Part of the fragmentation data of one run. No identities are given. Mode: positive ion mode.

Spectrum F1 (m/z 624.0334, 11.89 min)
'622.029','999' '540.006','122' '477.988','61' '558.013','55'

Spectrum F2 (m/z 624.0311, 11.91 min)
'622.029','999' '540.006','127' '558.017','59' '477.990','54'

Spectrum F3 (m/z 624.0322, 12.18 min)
'622.028','999' '540.006','119' '477.990','54' '558.016','49'

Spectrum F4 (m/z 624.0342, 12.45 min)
'622.029','999' '540.005','150' '558.015','53' '477.989','51'

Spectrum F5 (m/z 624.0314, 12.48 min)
'622.028','999' '540.004','105' '477.990','48' '558.014','48'

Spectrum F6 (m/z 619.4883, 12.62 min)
'540.006','999' '477.988','358' '558.018','327' '415.972','285' '413.974','258' '455.985','209' '393.971','206' '475.990','204' '331.952','166' '541.007','143' '289.940','122' '351.960','106' '269.935','94' '125.990','89' '309.950','87' '267.942','78' '287.945','78' '457.987','65' '395.971','60' '311.946','59' '602.030','57' '353.953','57'

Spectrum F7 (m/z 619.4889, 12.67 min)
'540.005','999' '477.990','359' '558.016','305' '475.994','242' '415.974','218' '455.988','182' '393.971','178' '413.975','153' '457.986','110' '541.006','105' '291.934','100' '331.955','99' '351.958','88' '289.945','87' '395.966','77' '269.937','76' '493.995','72' '478.989','70' '352.945','64' '373.963','64' '333.950','63' '290.928','62'

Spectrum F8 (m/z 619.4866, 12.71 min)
'540.008','999' '477.986','326' '558.016','278' '455.988','210' '475.995','166' '393.969','149' '457.982','105' '351.957','87' '415.971','83' '541.010','83' '329.953','80' '413.973','73' '247.934','65' '292.920','58' '245.929','55' '289.940','55' '309.948','53' '331.954','46' '494.003','46' '248.979','46' '291.933','46' '353.961','44'

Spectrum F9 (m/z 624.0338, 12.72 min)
'622.029','999' '540.005','132' '477.987','52'

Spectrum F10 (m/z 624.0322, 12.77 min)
'622.030','999' '540.005','132' '558.015','55' '477.988','50'

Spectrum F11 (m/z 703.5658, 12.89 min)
'184.073','999' '264.268','187' '414.720','147' '185.076','136' '265.264','123' '163.951','97' '109.100','92' '110.102','89' '112.961','89' '161.023','88' '125.001','86' '642.615','86' '322.815','81' '266.270','75' '601.686','74' '550.621','69' '322.036','67' '504.526','67' '339.272','66' '630.669','66' '193.103','65' '294.245','65'

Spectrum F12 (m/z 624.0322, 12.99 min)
'622.028','999' '540.005','145' '477.985','53' '558.015','47'

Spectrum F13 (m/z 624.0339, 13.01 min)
'622.029','999' '540.006','141' '477.988','45' '558.016','43'

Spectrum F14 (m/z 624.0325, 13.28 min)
'622.029','999' '540.005','115' '477.989','63' '558.019','49'

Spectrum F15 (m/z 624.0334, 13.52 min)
'622.029','999' '540.005','133' '477.989','64' '558.015','57' '624.037','40'

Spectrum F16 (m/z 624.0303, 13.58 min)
'622.029','999' '540.003','120' '477.989','49' '624.035','41' '558.016','41'

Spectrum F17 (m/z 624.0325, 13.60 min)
'622.029','999' '540.005','116' '477.990','50' '393.971','44'

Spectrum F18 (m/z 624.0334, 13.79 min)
'622.028','999' '540.004','144' '477.989','52' '558.014','46'

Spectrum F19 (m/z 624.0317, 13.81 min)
'622.029','999' '540.006','137' '477.986','52' '558.015','49'

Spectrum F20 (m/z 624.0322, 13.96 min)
'622.029','999' '540.006','160' '477.989','62' '558.018','61' '393.967','48'

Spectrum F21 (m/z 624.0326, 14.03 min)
'622.028','999' '540.005','117' '477.990','58' '558.018','48'

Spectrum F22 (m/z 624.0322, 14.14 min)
'622.029','999' '540.005','151' '477.989','53' '393.970','44' '475.991','43'

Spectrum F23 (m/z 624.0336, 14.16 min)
'622.028','999' '540.007','142' '558.016','65' '477.986','54' '475.990','46' '393.971','45'

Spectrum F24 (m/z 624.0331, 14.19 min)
'622.029','999' '540.006','137' '477.989','63' '558.017','60'

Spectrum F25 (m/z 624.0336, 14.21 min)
'622.029','999' '540.006','139' '477.989','59' '558.013','43' '393.970','43'

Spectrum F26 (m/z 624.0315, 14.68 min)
'622.031','999' '540.008','147' '477.992','65' '558.012','44'

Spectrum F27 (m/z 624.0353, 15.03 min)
'622.029','999' '540.008','130' '558.013','59' '475.993','48' '477.997','40'

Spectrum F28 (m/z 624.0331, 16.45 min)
'622.029','999' '540.005','153' '558.015','56' '477.988','53'

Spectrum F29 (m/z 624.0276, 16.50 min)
'622.029','999' '540.006','111' '477.988','60' '558.014','50'

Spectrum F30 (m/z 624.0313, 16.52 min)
'622.029','999' '540.005','135' '477.988','43'

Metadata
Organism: Homo sapiens
MS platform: maXis
Preparation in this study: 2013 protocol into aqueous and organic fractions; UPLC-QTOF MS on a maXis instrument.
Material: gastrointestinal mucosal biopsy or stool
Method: aqueous extract, maXis
Title: Human dataset
